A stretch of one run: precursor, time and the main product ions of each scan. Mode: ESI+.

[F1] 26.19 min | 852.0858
[567.2909:308]
[634.5699:152]
[644.7772:99]
[645.6675:397]
[667.6832:170]
[711.6332:189]
[753.6244:255]
[754.5546:455]
[755.1796:168]
[764.5922:428]
[765.5751:277]
[767.3617:392]
[780.4342:150]
[791.3928:122]
[792.7545:460]
[793.7203:858]
[833.7770:215]
[834.8608:999]

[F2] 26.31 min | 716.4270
[95.0858:31]
[133.0865:39]
[135.0806:85]
[146.9800:21]
[149.0963:24]
[151.0754:177]
[184.0732:999]
[191.1428:480]
[192.1464:36]
[207.1378:131]
[219.1716:23]
[330.9609:41]
[369.2266:20]
[390.0367:24]
[509.0928:30]
[510.0947:59]
[511.0896:100]
[533.4216:23]

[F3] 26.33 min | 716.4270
[165.1222:43]
[184.1191:32]
[191.1334:89]
[207.0393:395]
[285.1471:77]
[410.1668:999]
[508.4146:50]
[509.1485:39]
[510.2841:175]
[511.1805:53]
[548.2068:443]
[604.3547:158]
[631.1299:34]
[653.2664:33]
[656.5259:50]
[657.4550:127]
[660.3979:433]
[698.1377:89]

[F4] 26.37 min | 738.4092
[135.0806:68]
[149.0964:37]
[163.1483:25]
[184.0732:34]
[191.1429:250]
[213.1249:677]
[340.1270:44]
[530.2617:42]
[532.2797:31]
[547.2651:18]
[548.2727:999]
[549.2737:26]
[723.3828:22]
[738.4091:794]

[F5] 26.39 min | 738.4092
[213.0872:42]
[530.3530:34]
[531.3360:12]
[532.3440:27]
[545.2800:12]
[547.2053:16]
[548.2585:999]
[549.2898:34]
[680.4449:29]
[681.4303:25]
[682.3823:14]
[694.4113:25]
[695.3446:65]
[696.3823:16]
[719.4624:14]
[720.4756:22]
[722.3895:20]
[723.4346:16]

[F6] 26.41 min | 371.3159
[111.1164:32]
[128.9745:249]
[146.9833:240]
[195.0497:117]
[241.0969:293]
[259.1461:978]
[268.2573:48]
[279.2868:29]
[281.1161:28]
[283.0657:109]
[295.0002:54]
[297.2674:34]
[311.1497:71]
[328.9645:456]
[330.0657:27]
[353.2462:476]
[354.3915:89]
[355.0579:999]

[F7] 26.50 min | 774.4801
[183.9966:999]
[185.0302:23]
[390.2449:27]
[505.5004:37]
[520.8982:30]
[556.3917:33]
[589.7126:18]
[613.3284:21]
[671.3846:42]
[673.9064:24]
[675.3933:20]
[676.4886:42]
[715.3633:35]
[716.3010:35]
[730.7932:33]
[731.6425:49]
[756.5454:163]
[757.3563:91]

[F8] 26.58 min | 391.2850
[71.1040:61]
[148.9876:833]
[167.0717:166]
[195.1171:20]
[247.0511:17]
[251.0900:60]
[259.8493:11]
[261.0380:263]
[279.0911:999]
[331.2224:15]
[332.1961:14]
[333.1554:16]
[335.2931:13]
[348.2959:15]
[350.2149:11]
[355.3868:10]
[373.2492:101]
[374.2690:34]

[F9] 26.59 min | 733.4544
[183.9820:999]
[185.0105:94]
[451.3319:30]
[462.6831:30]
[604.4042:51]
[648.4054:120]
[659.7039:55]
[670.2731:63]
[671.3793:37]
[673.0813:45]
[675.5204:33]
[677.4014:39]
[688.7262:38]
[696.7865:49]
[701.3090:51]
[714.4531:38]
[715.4325:176]
[716.4551:255]

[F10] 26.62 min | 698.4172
[133.0860:59]
[135.0805:135]
[149.0961:105]
[163.1479:51]
[184.0728:40]
[191.1428:999]
[221.0850:14]
[225.0434:12]
[311.2943:986]
[318.1461:11]
[396.1579:11]
[452.2179:12]
[578.5149:19]

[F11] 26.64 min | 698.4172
[311.3679:116]
[329.0840:36]
[381.4274:38]
[382.2023:37]
[452.2374:197]
[508.1205:266]
[578.6188:47]
[599.5255:74]
[600.5740:123]
[613.1262:44]
[635.5753:48]
[638.2196:54]
[642.3354:999]
[643.0475:39]
[665.8818:35]
[680.4151:98]
[681.5445:373]
[693.2795:42]

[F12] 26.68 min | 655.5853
[339.1890:103]
[369.1791:70]
[431.7165:30]
[440.1021:32]
[535.3159:63]
[543.1348:133]
[551.0288:43]
[568.4515:29]
[579.3101:35]
[593.5025:46]
[595.4253:72]
[597.2327:34]
[598.3226:42]
[599.3040:999]
[600.2407:167]
[612.4422:49]
[637.3613:149]
[638.4293:152]

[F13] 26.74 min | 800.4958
[184.0859:999]
[593.6869:286]
[638.6882:121]
[641.5558:111]
[659.8125:174]
[696.4408:150]
[711.6423:137]
[713.6477:234]
[715.5564:151]
[718.6454:149]
[730.3043:219]
[740.5483:283]
[741.6080:428]
[743.0327:262]
[764.5162:151]
[768.5526:120]
[782.4752:655]
[783.5480:560]

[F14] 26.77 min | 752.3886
[184.0732:48]
[191.1429:32]
[213.1250:107]
[506.1908:47]
[532.2039:67]
[562.2523:366]
[563.2567:26]
[638.2487:13]
[654.4969:20]
[664.3357:14]
[680.2941:24]
[695.3172:18]
[696.3242:47]
[720.3977:83]
[722.3416:999]
[724.3944:34]
[737.3624:39]
[752.3879:695]

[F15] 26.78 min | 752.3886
[546.3591:95]
[562.2574:999]
[653.5878:163]
[654.7222:90]
[692.5906:85]
[693.6019:130]
[694.4695:74]
[695.4337:58]
[696.3535:270]
[720.5490:110]
[721.5901:59]
[722.3813:780]
[724.4482:80]
[733.7029:108]
[734.5465:94]
[735.4479:84]
[736.5408:82]
[737.4828:357]

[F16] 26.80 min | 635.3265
[159.0805:53]
[163.1118:397]
[213.1633:48]
[215.1428:148]
[219.1743:793]
[223.0515:97]
[241.1951:117]
[271.2055:315]
[279.1145:259]
[297.1245:46]
[335.1772:202]
[361.0963:227]
[411.0748:36]
[417.1590:56]
[467.1379:511]
[523.2008:999]
[579.2634:545]
[635.3250:180]

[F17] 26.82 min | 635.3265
[171.1129:22]
[183.0383:12]
[203.0805:13]
[219.1164:122]
[241.1918:126]
[271.1258:68]
[335.2331:19]
[364.3219:13]
[369.1411:15]
[417.1754:45]
[467.3207:35]
[489.4429:20]
[523.2606:218]
[524.1668:19]
[546.4831:12]
[579.2457:999]
[618.4321:20]
[629.2995:33]

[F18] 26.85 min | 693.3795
[99.9464:14]
[104.1068:20]
[118.9431:14]
[125.0001:24]
[128.9556:15]
[184.0730:999]
[184.1061:17]
[185.0770:112]
[204.8415:15]
[251.2866:15]
[283.2612:18]
[284.1367:14]
[315.2255:83]
[316.2310:27]
[353.9222:13]
[437.2481:13]
[505.3521:37]
[633.3140:53]

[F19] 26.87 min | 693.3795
[184.0739:781]
[283.1986:150]
[359.3955:139]
[437.2563:568]
[479.3417:157]
[483.5556:200]
[505.3917:665]
[519.0789:136]
[557.4350:193]
[614.2279:279]
[619.3644:201]
[620.4904:409]
[630.3236:202]
[633.1384:999]
[649.2186:144]
[657.4458:202]
[675.2485:785]
[676.7467:282]

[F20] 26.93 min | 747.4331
[183.9570:999]
[185.0453:122]
[186.0871:47]
[364.3205:60]
[507.2939:25]
[548.4636:54]
[563.5787:164]
[589.8856:24]
[607.0404:51]
[650.5641:53]
[663.4504:38]
[685.2618:32]
[688.3363:61]
[690.6324:29]
[704.5333:62]
[729.6698:60]
[730.6013:136]
[731.4542:74]

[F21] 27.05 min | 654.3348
[311.2765:175]
[398.0638:51]
[508.3839:68]
[542.1412:66]
[553.9920:62]
[560.2381:56]
[567.2802:45]
[569.1524:70]
[571.6162:79]
[591.4141:47]
[593.4763:99]
[598.3542:342]
[599.3119:65]
[610.2335:60]
[611.3171:78]
[614.0562:46]
[636.2473:139]
[637.5302:999]

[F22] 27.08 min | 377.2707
[148.9765:82]
[177.2185:159]
[181.1324:87]
[195.0714:389]
[247.1696:80]
[251.0716:101]
[253.2401:93]
[271.2878:96]
[273.0231:83]
[279.1906:104]
[291.9095:94]
[317.1208:181]
[321.1898:290]
[331.1555:129]
[342.1424:77]
[349.1375:71]
[359.2375:999]
[360.3846:89]

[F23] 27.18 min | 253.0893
[59.0672:114]
[141.1871:39]
[147.1118:38]
[151.0485:45]
[169.0523:104]
[174.9966:139]
[176.9669:196]
[181.2286:45]
[192.9768:326]
[194.9501:471]
[197.0682:37]
[209.1317:49]
[210.1743:35]
[211.0429:731]
[217.0634:117]
[225.1420:48]
[235.1053:999]
[235.9985:70]

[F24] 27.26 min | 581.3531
[96.1340:36]
[143.8651:45]
[147.1170:79]
[158.9488:39]
[163.9669:38]
[172.9066:42]
[184.0733:346]
[196.8574:40]
[239.0459:94]
[242.1725:46]
[311.3026:35]
[337.0238:332]
[385.2282:35]
[393.0866:555]
[469.1174:160]
[525.1798:999]
[526.1855:60]
[551.5759:39]

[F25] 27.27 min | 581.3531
[184.0616:99]
[396.4482:33]
[409.3981:26]
[469.0661:49]
[483.4002:26]
[520.9169:55]
[522.4637:29]
[523.3632:42]
[524.4480:32]
[525.2194:999]
[526.1319:129]
[537.2041:24]
[546.3516:26]
[562.3892:32]
[563.4633:327]
[564.2650:58]
[565.1282:55]
[581.3557:337]

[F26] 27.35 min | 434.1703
[98.9843:999]
[100.9867:21]
[124.9994:44]
[146.1320:23]
[163.0609:40]
[184.0725:34]
[208.9530:125]
[209.9567:66]
[210.9498:275]
[211.9531:43]
[212.9465:49]
[237.0790:577]
[279.7704:23]
[305.1281:22]
[335.2933:24]
[358.0656:30]
[385.8263:23]

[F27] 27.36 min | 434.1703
[208.8729:56]
[210.8817:151]
[211.7877:39]
[212.9494:38]
[237.0316:64]
[318.8958:50]
[320.8127:376]
[321.9622:271]
[322.8391:999]
[323.9135:219]
[324.9261:249]
[372.4038:33]
[376.1481:26]
[385.1059:310]
[398.3047:27]
[415.8205:34]
[416.5108:211]
[417.2296:233]

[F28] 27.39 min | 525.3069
[117.1233:93]
[118.0719:61]
[193.0984:77]
[194.0984:55]
[221.1547:55]
[222.0915:87]
[310.2215:49]
[311.2242:58]
[325.2184:157]
[326.1840:351]
[327.2063:291]
[401.2855:129]
[402.2388:595]
[403.2144:999]
[447.3660:52]
[469.2099:152]
[507.3571:133]
[508.4307:59]

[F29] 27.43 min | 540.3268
[201.2090:52]
[281.0588:40]
[327.2790:153]
[355.4135:35]
[435.2405:38]
[453.4334:36]
[455.0750:34]
[466.2216:34]
[480.3675:46]
[481.1852:46]
[482.4517:46]
[484.3891:35]
[497.2942:57]
[505.2752:70]
[507.0640:86]
[522.3092:421]
[523.2782:999]
[531.7689:106]

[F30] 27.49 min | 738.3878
[146.9814:7]
[184.0730:42]
[191.1450:5]
[213.1246:30]
[229.0987:46]
[354.1420:5]
[532.2778:162]
[545.2858:6]
[548.2504:107]
[566.2452:5]
[681.3331:11]
[682.3453:43]
[722.4191:6]
[723.3836:8]
[738.3886:999]

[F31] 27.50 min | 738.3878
[184.1187:20]
[229.0350:52]
[482.2841:23]
[531.3483:18]
[532.3147:303]
[548.2137:999]
[549.2753:49]
[632.8599:21]
[639.5070:39]
[661.6757:18]
[680.4901:52]
[681.3600:101]
[682.3522:496]
[695.4705:42]
[696.3306:17]
[719.5977:42]
[720.4978:24]
[722.2632:32]

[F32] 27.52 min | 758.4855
[183.9864:999]
[264.9561:43]
[280.9891:366]
[340.9888:52]
[355.0914:100]
[415.0323:35]
[429.1310:283]
[502.2818:42]
[503.0910:490]
[673.4310:36]
[698.3170:116]
[699.6614:69]
[700.5442:43]
[723.4891:41]
[727.9116:39]
[740.4912:195]
[741.5609:132]
[750.0312:36]

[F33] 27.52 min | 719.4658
[124.9997:27]
[135.0805:125]
[136.0833:48]
[149.0959:72]
[150.0997:36]
[163.1485:31]
[164.1505:24]
[184.0731:999]
[185.0768:104]
[191.1428:597]
[192.1462:398]
[193.1495:83]
[213.1241:27]
[530.2618:76]
[663.3260:17]
[664.3344:44]
[676.3312:20]
[704.3697:23]

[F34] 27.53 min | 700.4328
[100.0883:48]
[104.1071:188]
[135.0797:61]
[184.0732:999]
[190.1358:55]
[191.1428:225]
[192.1456:184]
[400.9406:74]
[426.3123:48]
[439.0922:52]
[476.1573:65]
[529.1094:50]

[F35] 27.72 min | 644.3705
[304.0883:224]
[335.2797:454]
[342.2596:381]
[409.1699:185]
[430.0589:476]
[465.7488:579]
[500.1090:223]
[524.2974:839]
[541.5432:406]
[583.9633:254]
[585.4595:436]
[587.3882:507]
[588.4792:484]
[618.1770:375]
[625.3846:999]
[626.5979:971]
[632.0125:406]
[639.4075:435]

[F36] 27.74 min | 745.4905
[183.9864:999]
[191.1510:55]
[447.4063:29]
[505.4500:30]
[554.4451:108]
[555.3303:297]
[589.6781:31]
[597.7544:33]
[621.4222:28]
[644.3717:53]
[660.1666:102]
[685.5684:74]
[686.4482:66]
[689.2913:35]
[700.4619:90]
[723.1300:26]
[726.5732:72]
[727.4443:204]

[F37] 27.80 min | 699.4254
[453.3360:131]
[459.5448:248]
[482.3843:248]
[505.0215:185]
[510.1613:132]
[557.2604:342]
[580.4307:263]
[587.4963:392]
[614.3701:191]
[625.2963:243]
[640.8188:299]
[643.3905:999]
[644.6376:159]
[664.0576:168]
[671.2797:255]
[680.6671:397]
[681.6262:393]
[683.1375:163]

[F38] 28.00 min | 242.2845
[125.0241:54]
[132.9905:33]
[140.1696:76]
[145.0705:30]
[160.1302:39]
[168.1705:49]
[169.0769:43]
[179.0935:113]
[181.2308:61]
[182.1463:36]
[196.2528:93]
[197.1999:76]
[200.2091:65]
[200.9909:98]
[206.1960:89]
[214.1325:72]
[224.2419:817]
[225.1484:999]

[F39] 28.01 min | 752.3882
[184.0733:31]
[191.1427:15]
[213.1249:37]
[245.1147:30]
[340.1270:15]
[477.2725:9]
[506.1898:8]
[530.2623:110]
[546.2576:24]
[548.2725:19]
[562.2519:450]
[563.2563:11]
[652.3008:18]
[694.3471:18]
[695.3164:33]
[708.3608:25]
[709.3671:72]
[752.3877:999]

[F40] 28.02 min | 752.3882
[477.3597:19]
[530.2618:285]
[534.2648:10]
[546.2096:31]
[548.3633:16]
[559.3157:8]
[562.2871:364]
[563.4590:8]
[653.4928:13]
[693.3604:8]
[694.5249:18]
[695.3298:34]
[696.3269:30]
[708.3802:126]
[709.4144:76]
[734.5432:10]
[737.3641:18]
[752.3787:999]

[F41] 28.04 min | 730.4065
[184.0602:416]
[207.0855:262]
[266.1701:598]
[468.2685:180]
[496.2435:571]
[512.2387:177]
[524.2835:519]
[540.3794:311]
[618.3452:125]
[644.9454:111]
[667.3184:149]
[669.5389:164]
[670.4203:325]
[671.4695:184]
[674.2925:999]
[685.8390:207]
[702.4868:630]
[712.4176:349]

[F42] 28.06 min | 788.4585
[183.9820:999]
[184.9615:46]
[504.2111:40]
[524.4717:110]
[603.5956:565]
[608.5291:90]
[616.6499:67]
[629.5999:41]
[647.5300:45]
[702.8950:42]
[727.0267:43]
[729.5723:104]
[730.5153:44]
[744.1108:45]
[745.4788:62]
[756.7051:41]
[770.5327:295]
[771.5634:169]

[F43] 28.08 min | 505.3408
[247.0753:86]
[295.0844:97]
[303.1224:107]
[400.2086:86]
[407.1069:103]
[420.0004:295]
[445.1354:367]
[446.1511:123]
[447.0557:376]
[449.4010:125]
[463.1393:102]
[470.2839:189]
[475.1156:166]
[478.0926:145]
[487.3756:999]
[488.3672:885]
[489.1356:244]
[496.7106:789]

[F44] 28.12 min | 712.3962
[311.3331:42]
[452.2261:42]
[508.4782:57]
[522.3018:124]
[523.2833:52]
[550.1458:54]
[566.4732:47]
[572.2481:50]
[600.2997:124]
[627.2054:134]
[653.4686:172]
[655.8300:116]
[656.4855:346]
[684.4102:999]
[685.3833:102]
[693.6141:47]
[694.3574:143]
[707.4938:47]

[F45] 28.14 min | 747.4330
[184.0331:999]
[185.0756:126]
[563.6617:47]
[617.7766:41]
[631.2020:32]
[661.7695:24]
[663.0300:35]
[688.2384:65]
[689.3275:30]
[690.5188:34]
[693.0502:24]
[704.8269:30]
[705.5430:37]
[717.6940:24]
[718.7457:50]
[729.8007:74]
[730.5426:155]
[731.6281:30]

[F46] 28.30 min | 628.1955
[271.2246:675]
[295.3655:183]
[341.2951:754]
[356.1999:185]
[415.2143:184]
[422.1898:310]
[510.2753:321]
[538.4113:218]
[542.9401:265]
[568.2421:433]
[569.5168:408]
[570.5468:360]
[584.1626:208]
[609.4586:550]
[610.3019:999]
[611.3036:353]
[614.2411:182]
[617.2985:465]

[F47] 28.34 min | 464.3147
[171.1661:67]
[288.9189:27]
[320.3245:27]
[344.2533:16]
[346.3417:16]
[367.0995:24]
[378.9871:39]
[388.2938:20]
[404.3700:44]
[405.1656:32]
[408.2112:43]
[418.3904:31]
[419.3492:23]
[420.9452:28]
[442.2706:29]
[446.2348:325]
[447.3341:999]
[455.5091:26]

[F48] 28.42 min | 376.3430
[136.1601:86]
[186.0071:105]
[188.1042:156]
[209.1823:113]
[217.1747:95]
[226.1662:91]
[244.0840:124]
[269.0128:110]
[288.0223:485]
[290.8555:122]
[301.1116:113]
[316.2005:266]
[319.1879:96]
[320.8616:270]
[329.2680:109]
[333.3488:91]
[358.2599:999]
[364.1609:182]

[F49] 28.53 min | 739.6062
[405.3162:322]
[455.2250:646]
[469.4153:171]
[533.5354:154]
[556.4002:163]
[640.6868:159]
[641.6185:433]
[654.2024:199]
[666.3373:242]
[679.4083:243]
[680.4463:381]
[681.5577:396]
[682.7750:162]
[695.2882:166]
[696.4572:394]
[703.2611:260]
[721.4630:999]
[722.3766:343]

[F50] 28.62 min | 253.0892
[123.1029:34]
[155.0648:49]
[156.1696:34]
[169.0111:54]
[174.9979:170]
[176.9616:121]
[183.2022:45]
[189.2069:46]
[192.9136:271]
[195.0096:506]
[196.1461:59]
[197.1616:140]
[207.1316:124]
[211.0011:548]
[217.1731:92]
[225.1439:81]
[235.1438:999]
[236.1151:62]

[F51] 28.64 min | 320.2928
[147.0891:37]
[151.0403:72]
[180.9781:37]
[192.0092:42]
[208.9912:72]
[210.8535:94]
[219.1530:49]
[220.0004:41]
[231.9268:106]
[259.0912:36]
[260.1918:73]
[264.0750:85]
[274.2363:318]
[276.0923:75]
[278.1929:106]
[284.1226:168]
[302.2348:999]
[303.1811:192]

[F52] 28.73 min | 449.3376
[108.8771:88]
[239.1682:87]
[243.0821:93]
[263.2746:92]
[280.9846:77]
[290.2655:88]
[337.3003:183]
[346.7841:158]
[364.0063:77]
[389.2039:181]
[391.3638:101]
[393.2945:72]
[404.2277:73]
[406.0602:134]
[407.1438:73]
[413.3312:153]
[431.3536:999]
[432.1169:141]

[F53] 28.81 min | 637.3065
[147.1169:16]
[184.0728:11]
[239.0454:20]
[295.1088:13]
[337.0233:68]
[393.0858:141]
[469.1178:56]
[525.1797:416]
[581.2424:999]
[637.3037:151]

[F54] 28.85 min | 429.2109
[98.9843:999]
[149.0449:35]
[208.9530:240]
[317.0853:85]
[318.9211:14]
[341.0175:48]
[359.0281:64]
[361.9629:34]
[370.9625:24]
[371.9583:33]
[429.2102:324]

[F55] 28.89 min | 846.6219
[490.7219:64]
[509.3562:72]
[564.4825:122]
[661.6447:999]
[663.5281:62]
[758.8585:74]
[759.6721:343]
[761.3392:155]
[762.2235:65]
[785.5823:88]
[787.5566:195]
[802.3340:310]
[803.4647:73]
[805.4838:88]
[810.7986:138]
[828.6704:607]
[829.8425:107]
[839.0031:67]

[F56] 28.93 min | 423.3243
[281.0059:41]
[293.2253:53]
[297.2322:52]
[311.1544:128]
[321.2702:64]
[362.1625:46]
[363.2207:234]
[364.2046:57]
[365.1899:66]
[367.1896:310]
[377.3504:46]
[379.2874:43]
[380.2174:46]
[382.3231:129]
[387.4351:66]
[405.2587:999]
[406.2689:286]
[414.7492:299]

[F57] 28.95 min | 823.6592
[184.0206:26]
[423.3113:999]
[455.1722:17]
[511.4016:23]
[685.4200:16]
[700.6030:16]
[725.5820:39]
[738.7294:16]
[763.6638:18]
[764.5476:61]
[765.5071:29]
[767.4128:19]
[780.3433:24]
[781.8163:29]
[787.1818:15]
[805.4944:70]
[806.3661:18]
[815.0112:15]

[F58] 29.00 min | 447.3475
[141.1015:245]
[149.0124:65]
[166.9104:278]
[279.1024:144]
[289.0295:481]
[307.1734:254]
[308.1075:75]
[321.2647:61]
[335.2191:999]
[361.2105:64]
[373.1646:145]
[387.3441:80]
[389.2490:60]
[391.2921:87]
[405.3533:63]
[411.3641:154]
[429.3836:588]
[430.3327:72]

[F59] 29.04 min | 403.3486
[175.1520:40]
[176.0819:42]
[230.1196:32]
[254.1857:43]
[258.1520:43]
[259.2113:34]
[272.2497:48]
[273.1878:34]
[342.3187:33]
[343.2329:41]
[356.3269:41]
[357.3219:63]
[365.3308:61]
[366.3469:340]
[367.3437:641]
[383.3721:58]
[384.3358:708]
[385.3512:999]

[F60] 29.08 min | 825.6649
[184.0318:18]
[423.3070:517]
[424.2675:999]
[425.2613:476]
[611.4768:15]
[684.7007:16]
[701.5133:12]
[737.4198:15]
[740.4515:36]
[764.2683:12]
[765.8533:42]
[766.6573:71]
[767.7751:12]
[781.5031:20]
[793.6414:10]
[807.5226:76]

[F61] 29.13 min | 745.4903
[184.0699:999]
[193.1171:221]
[399.3807:158]
[461.3421:154]
[503.3786:262]
[504.3647:143]
[505.2330:128]
[623.6293:130]
[625.1945:251]
[660.3635:180]
[661.3170:161]
[673.2592:139]
[685.5878:163]
[687.2393:124]
[689.6301:374]
[726.7515:201]
[727.6532:249]
[728.7086:158]

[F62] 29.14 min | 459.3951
[137.0917:72]
[325.2429:120]
[328.2079:73]
[339.3149:147]
[358.0875:70]
[371.2648:88]
[374.0724:140]
[375.1412:76]
[381.2164:141]
[399.2724:353]
[401.0836:230]
[403.1457:933]
[404.4870:153]
[415.3304:136]
[417.3039:208]
[418.1507:108]
[441.2853:999]
[442.3748:301]

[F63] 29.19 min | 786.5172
[183.9954:999]
[371.3401:68]
[400.8951:51]
[503.2449:56]
[601.6975:87]
[614.6779:46]
[665.4432:75]
[688.7767:50]
[699.5359:75]
[701.9116:51]
[725.5100:45]
[726.5969:168]
[727.5996:75]
[728.4926:162]
[729.3339:57]
[750.4725:66]
[768.5735:314]
[769.4377:108]

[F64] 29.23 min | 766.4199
[120.9652:46]
[121.0645:31]
[125.0003:44]
[133.0863:35]
[146.9816:110]
[184.0731:999]
[219.1747:42]
[247.2059:50]
[252.7687:34]
[294.0703:33]
[299.1757:41]
[327.1772:98]
[328.1772:85]
[420.1751:31]
[546.9745:30]
[586.6785:34]
[643.5367:40]
[668.4733:261]

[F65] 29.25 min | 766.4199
[183.9914:198]
[431.3379:132]
[455.1198:188]
[467.4092:77]
[482.2566:130]
[548.3556:159]
[625.5736:159]
[667.8395:109]
[668.4917:999]
[681.2021:126]
[705.5056:73]
[706.3325:175]
[707.5160:957]
[722.4749:86]
[723.6244:85]
[747.7920:110]
[748.7010:305]
[749.6257:775]

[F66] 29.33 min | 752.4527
[152.0067:107]
[184.0736:26]
[185.0937:32]
[219.1743:124]
[220.1776:74]
[241.1561:35]
[242.1599:22]
[314.1112:387]
[315.1146:221]
[316.1172:29]
[370.1741:125]
[371.1774:102]
[532.2781:164]
[533.2812:333]
[534.2838:94]
[562.2515:16]
[589.3438:29]
[752.4536:999]

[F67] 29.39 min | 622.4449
[184.0228:44]
[338.2304:105]
[340.2417:40]
[350.1672:27]
[435.2698:26]
[444.1901:27]
[494.2556:24]
[503.9202:27]
[508.3844:28]
[510.0812:57]
[511.0683:32]
[537.2712:25]
[558.2878:22]
[561.1376:31]
[566.1808:143]
[567.6794:31]
[604.3008:71]
[622.4385:999]

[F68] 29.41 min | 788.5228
[183.9482:960]
[429.3751:50]
[436.1756:48]
[504.1724:46]
[603.5350:999]
[605.3929:80]
[608.3008:88]
[616.5033:84]
[668.5283:61]
[683.3097:45]
[690.6273:178]
[697.3057:52]
[703.1913:74]
[729.6019:113]
[730.4907:52]
[744.3835:78]
[770.5520:248]
[771.6204:175]

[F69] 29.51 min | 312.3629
[83.1126:55]
[109.0533:36]
[123.1042:38]
[124.1088:32]
[125.0868:28]
[151.1860:41]
[222.1998:75]
[239.2180:305]
[240.2490:999]
[251.2758:38]
[252.1362:52]
[254.1063:70]
[256.2115:243]
[257.2330:31]
[267.0803:27]
[270.2673:35]
[294.2276:200]
[295.1669:81]

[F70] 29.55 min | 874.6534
[571.3437:59]
[575.6221:91]
[590.2675:233]
[689.6777:999]
[787.4244:510]
[789.0872:71]
[794.0699:84]
[814.4932:145]
[815.6233:127]
[816.6199:79]
[830.6749:159]
[838.6886:59]
[839.7765:63]
[842.8031:70]
[844.1216:96]
[856.5563:264]
[857.6366:88]
[866.1263:83]

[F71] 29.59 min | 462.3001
[120.9821:96]
[121.9776:34]
[137.0010:397]
[138.9928:129]
[148.9884:23]
[161.0011:12]
[162.0088:911]
[163.0041:256]
[178.0275:999]
[179.0352:532]
[179.9955:24]

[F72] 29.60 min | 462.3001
[120.9625:22]
[121.9892:17]
[136.9321:189]
[161.0375:11]
[161.9510:370]
[162.9591:33]
[177.9552:999]
[178.9598:107]
[404.2446:21]
[444.3863:74]
[445.2485:19]

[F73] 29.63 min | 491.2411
[95.0858:11]
[97.1015:17]
[109.1015:12]
[207.9755:37]
[208.9837:52]
[222.9768:19]
[223.9781:111]
[224.9789:999]
[263.2370:28]
[371.1833:12]
[471.2158:11]
[487.2092:120]
[488.2235:16]
[489.2244:400]
[491.2397:615]

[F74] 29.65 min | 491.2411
[263.0817:12]
[371.1325:21]
[403.0852:13]
[430.7953:14]
[431.4308:16]
[432.2264:12]
[443.3972:24]
[449.2218:16]
[455.1883:28]
[460.4052:36]
[470.2438:12]
[471.2300:30]
[472.2707:17]
[473.3516:99]
[486.2327:59]
[487.2459:65]
[488.1803:56]
[489.1855:999]

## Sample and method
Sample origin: Homo sapiens
Acquired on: LTQ Orbitrap Velos
Study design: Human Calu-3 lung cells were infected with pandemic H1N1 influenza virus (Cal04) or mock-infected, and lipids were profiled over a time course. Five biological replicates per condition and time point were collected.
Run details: method: lipidomics LC-MS/MS, positive mode, C18 column, LTQ Orbitrap Velos; extract: MPLEx chloroform/methanol, organic phase (lipids); treatment: mock infection; material: cultured lung cells, lipid extract; time: 24 h; strain: Calu-3
Study: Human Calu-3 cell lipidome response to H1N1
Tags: omics, lipidomics, H7N9
